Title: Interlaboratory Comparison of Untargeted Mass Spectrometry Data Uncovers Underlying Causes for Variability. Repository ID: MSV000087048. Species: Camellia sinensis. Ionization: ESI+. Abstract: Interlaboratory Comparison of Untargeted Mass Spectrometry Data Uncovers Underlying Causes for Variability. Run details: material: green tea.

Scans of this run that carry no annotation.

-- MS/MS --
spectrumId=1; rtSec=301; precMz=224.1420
#1 58.067  0.05
#2 60.081  0.05
#3 79.053  0.07
#4 93.070  0.33
#5 97.974  0.04
#6 101.951  0.05
#7 119.049  0.06
#8 121.064  0.32
#9 165.055  1.00
#10 166.058  0.09

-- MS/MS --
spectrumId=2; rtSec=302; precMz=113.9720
#1 58.067  0.08
#2 59.073  0.43
#3 72.943  0.32
#4 75.101  0.13
#5 77.038  1.00
#6 82.012  0.08
#7 97.064  0.15

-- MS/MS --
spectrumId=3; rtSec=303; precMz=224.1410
#1 79.054  0.08
#2 93.071  0.38
#3 97.969  0.07
#4 101.952  0.11
#5 119.049  0.05
#6 121.066  0.32
#7 137.965  0.04
#8 141.958  0.06
#9 165.056  1.00
#10 166.061  0.13

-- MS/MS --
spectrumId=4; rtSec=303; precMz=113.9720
#1 55.020  0.22
#2 58.066  0.31
#3 59.074  0.33
#4 66.041  0.21
#5 72.936  0.20
#6 72.997  0.09
#7 74.060  0.14
#8 77.038  1.00
#9 89.038  0.62
#10 95.117  0.11
#11 97.029  0.09

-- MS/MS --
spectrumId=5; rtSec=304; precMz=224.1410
#1 58.064  0.05
#2 79.055  0.09
#3 93.071  0.33
#4 97.968  0.09
#5 101.950  0.08
#6 119.050  0.06
#7 121.066  0.27
#8 122.070  0.04
#9 165.056  1.00
#10 166.060  0.10

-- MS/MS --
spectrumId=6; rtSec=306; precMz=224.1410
#1 58.065  0.04
#2 79.055  0.07
#3 93.071  0.30
#4 97.968  0.06
#5 101.950  0.08
#6 119.051  0.04
#7 121.065  0.29
#8 165.055  1.00
#9 166.059  0.09

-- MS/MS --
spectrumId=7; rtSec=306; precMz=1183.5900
#1 163.063  0.08
#2 267.174  0.09
#3 339.093  0.10
#4 384.147  0.10
#5 403.324  0.07
#6 421.342  0.07
#7 435.308  0.26
#8 561.236  0.12
#9 625.130  0.26
#10 625.157  1.00
#11 626.164  0.45
#12 627.171  0.09
#13 704.375  0.09
#14 713.415  0.26
#15 727.364  0.15
#16 754.446  0.08
#17 829.478  0.19
#18 851.471  0.07
#19 865.778  0.09
#20 895.495  0.08
#21 966.401  0.07
#22 1145.447  0.08

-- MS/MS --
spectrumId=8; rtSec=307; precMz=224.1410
#1 58.066  0.04
#2 79.055  0.07
#3 91.054  0.05
#4 93.070  0.40
#5 97.970  0.06
#6 101.949  0.08
#7 121.066  0.33
#8 141.936  0.04
#9 165.055  1.00
#10 166.060  0.11

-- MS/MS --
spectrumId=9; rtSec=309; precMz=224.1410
#1 79.055  0.06
#2 93.071  0.35
#3 94.075  0.05
#4 97.968  0.09
#5 101.951  0.12
#6 119.049  0.07
#7 121.065  0.35
#8 165.055  1.00
#9 166.057  0.12
#10 182.962  0.06

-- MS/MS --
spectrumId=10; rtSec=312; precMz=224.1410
#1 79.055  0.09
#2 93.070  0.29
#3 101.949  0.06
#4 121.066  0.24
#5 165.055  1.00
#6 166.058  0.10
#7 169.120  0.07
#8 182.126  0.21
#9 183.126  0.05
#10 186.130  0.10
#11 187.131  0.86

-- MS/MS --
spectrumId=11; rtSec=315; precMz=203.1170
#1 81.070  0.23
#2 91.054  0.28
#3 105.072  0.26
#4 107.047  0.35
#5 113.963  0.21
#6 119.086  0.74
#7 121.044  0.64
#8 122.968  0.22
#9 124.964  0.61
#10 133.102  0.58
#11 135.080  0.22
#12 145.102  0.49
#13 146.106  0.22
#14 147.082  0.79
#15 147.116  0.40
#16 149.088  0.26
#17 159.113  0.46
#18 161.094  0.27
#19 163.111  1.00
#20 164.062  0.36
#21 175.149  0.26
#22 188.074  0.24

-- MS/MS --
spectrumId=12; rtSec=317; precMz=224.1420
#1 79.053  0.09
#2 93.071  0.33
#3 101.951  0.10
#4 121.065  0.34
#5 165.055  1.00
#6 166.058  0.12
#7 187.138  0.04

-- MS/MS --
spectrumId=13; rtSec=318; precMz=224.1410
#1 79.056  0.07
#2 93.071  0.33
#3 97.971  0.04
#4 101.950  0.04
#5 119.049  0.06
#6 121.065  0.29
#7 165.055  1.00
#8 166.057  0.12

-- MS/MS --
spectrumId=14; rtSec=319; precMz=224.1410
#1 58.065  0.05
#2 79.054  0.09
#3 93.070  0.42
#4 97.969  0.08
#5 101.949  0.11
#6 109.102  0.05
#7 121.066  0.30
#8 141.960  0.04
#9 165.055  1.00
#10 166.061  0.12

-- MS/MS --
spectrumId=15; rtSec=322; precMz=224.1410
#1 79.054  0.07
#2 93.070  0.32
#3 101.949  0.09
#4 121.066  0.28
#5 165.055  1.00
#6 166.058  0.11
#7 207.031  0.05

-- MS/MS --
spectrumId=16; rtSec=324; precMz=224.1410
#1 79.054  0.08
#2 93.071  0.36
#3 101.952  0.05
#4 119.049  0.04
#5 121.066  0.31
#6 165.055  1.00
#7 166.058  0.10
#8 207.033  0.45
#9 208.033  0.20
#10 209.028  0.13

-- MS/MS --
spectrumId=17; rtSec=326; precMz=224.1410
#1 79.054  0.05
#2 93.070  0.37
#3 101.950  0.07
#4 121.065  0.27
#5 165.055  1.00
#6 166.060  0.10
#7 207.033  0.12
#8 208.032  0.05

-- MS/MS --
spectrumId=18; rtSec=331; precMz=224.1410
#1 83.085  0.11
#2 93.071  0.15
#3 100.113  1.00
#4 101.116  0.08
#5 101.950  0.04
#6 121.066  0.14
#7 143.118  0.31
#8 165.056  0.52

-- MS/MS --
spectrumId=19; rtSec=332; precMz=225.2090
#1 83.086  0.12
#2 100.113  1.00
#3 101.116  0.08
#4 143.119  0.33
#5 165.055  0.09

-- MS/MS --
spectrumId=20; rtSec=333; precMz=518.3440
#1 104.107  0.59
#2 168.966  0.10
#3 184.075  1.00
#4 185.077  0.07
#5 211.144  0.07
#6 227.138  0.08
#7 275.203  0.09
#8 331.226  0.05
#9 419.338  0.04
#10 500.315  0.16

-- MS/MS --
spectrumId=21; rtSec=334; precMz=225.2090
#1 83.086  0.13
#2 93.070  0.08
#3 100.113  1.00
#4 101.115  0.05
#5 121.066  0.07
#6 143.119  0.33
#7 144.122  0.04
#8 165.055  0.19

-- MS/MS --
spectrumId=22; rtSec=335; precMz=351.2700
#1 95.085  0.05
#2 105.070  0.06
#3 109.103  0.05
#4 119.086  0.07
#5 121.102  0.10
#6 133.101  0.16
#7 135.118  0.16
#8 145.100  0.06
#9 147.118  0.24
#10 149.132  0.12
#11 159.119  0.08
#12 161.133  0.20
#13 163.148  0.05
#14 171.118  0.06
#15 173.132  0.05
#16 175.149  0.13
#17 185.134  0.09
#18 231.211  0.10
#19 241.196  0.31
#20 259.205  1.00
#21 260.209  0.22
#22 277.212  0.06

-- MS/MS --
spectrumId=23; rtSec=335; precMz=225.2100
#1 58.065  0.06
#2 79.054  0.09
#3 83.088  0.13
#4 91.056  0.05
#5 93.071  0.32
#6 94.074  0.04
#7 100.113  1.00
#8 101.117  0.11
#9 101.951  0.10
#10 119.048  0.04
#11 121.065  0.27
#12 122.071  0.08
#13 143.117  0.34
#14 165.055  0.86
#15 166.060  0.14

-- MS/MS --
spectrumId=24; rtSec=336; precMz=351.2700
#1 81.069  0.07
#2 105.072  0.05
#3 109.101  0.06
#4 119.087  0.05
#5 121.101  0.11
#6 133.102  0.13
#7 135.118  0.16
#8 145.101  0.10
#9 147.112  0.05
#10 147.121  0.14
#11 149.133  0.08
#12 161.133  0.21
#13 173.134  0.09
#14 175.152  0.05
#15 185.135  0.06
#16 199.147  0.08
#17 231.216  0.08
#18 241.197  0.22
#19 242.199  0.08
#20 259.204  1.00
#21 260.209  0.18
#22 277.214  0.16

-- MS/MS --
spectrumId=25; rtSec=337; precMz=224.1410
#1 79.055  0.09
#2 93.071  0.33
#3 97.970  0.04
#4 100.113  0.39
#5 101.950  0.08
#6 119.050  0.05
#7 121.065  0.30
#8 122.068  0.05
#9 143.119  0.13
#10 165.056  1.00
#11 166.058  0.14
#12 207.033  0.04

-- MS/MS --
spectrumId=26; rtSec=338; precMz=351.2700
#1 93.070  0.07
#2 107.087  0.07
#3 119.087  0.07
#4 121.102  0.08
#5 131.086  0.06
#6 133.102  0.16
#7 135.117  0.17
#8 145.102  0.06
#9 147.117  0.21
#10 149.133  0.10
#11 159.116  0.10
#12 161.133  0.24
#13 173.133  0.06
#14 175.150  0.14
#15 185.132  0.08
#16 231.212  0.09
#17 241.196  0.24
#18 242.198  0.07
#19 259.206  1.00
#20 260.211  0.20
#21 277.218  0.06
#22 333.242  0.06

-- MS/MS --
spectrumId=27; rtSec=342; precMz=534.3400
#1 104.108  0.12
#2 159.081  0.04
#3 171.104  0.06
#4 184.072  1.00
#5 227.127  0.08
#6 233.154  0.04
#7 245.139  0.04
#8 271.172  0.07
#9 275.202  0.06
#10 289.179  0.16
#11 407.331  0.04
#12 419.333  0.09
#13 437.342  0.15
#14 495.122  0.08
#15 516.303  0.04
#16 517.315  0.06
#17 519.329  0.07
#18 520.329  0.06

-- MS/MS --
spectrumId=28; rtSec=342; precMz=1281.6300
#1 163.060  0.25
#2 269.144  0.16
#3 339.095  0.17
#4 407.330  0.16
#5 435.322  0.20
#6 437.341  0.20
#7 453.338  0.23
#8 457.376  0.21
#9 477.331  0.15
#10 477.351  0.24
#11 517.364  0.15
#12 537.353  0.20
#13 583.406  0.16
#14 625.154  1.00
#15 625.188  0.23
#16 625.359  0.20
#17 679.417  0.65
#18 847.379  0.14
#19 993.443  0.14
#20 1104.467  0.16
#21 1188.539  0.15
#22 1239.578  0.25

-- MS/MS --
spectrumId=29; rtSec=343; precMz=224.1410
#1 79.055  0.07
#2 93.071  0.28
#3 100.112  0.09
#4 121.065  0.25
#5 143.118  0.05
#6 165.054  1.00
#7 166.060  0.12

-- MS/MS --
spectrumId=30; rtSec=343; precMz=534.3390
#1 104.109  0.20
#2 184.074  1.00
#3 185.080  0.07
#4 516.307  0.06
#5 517.310  0.05
#6 518.325  0.08
#7 519.339  0.05
#8 520.334  0.07
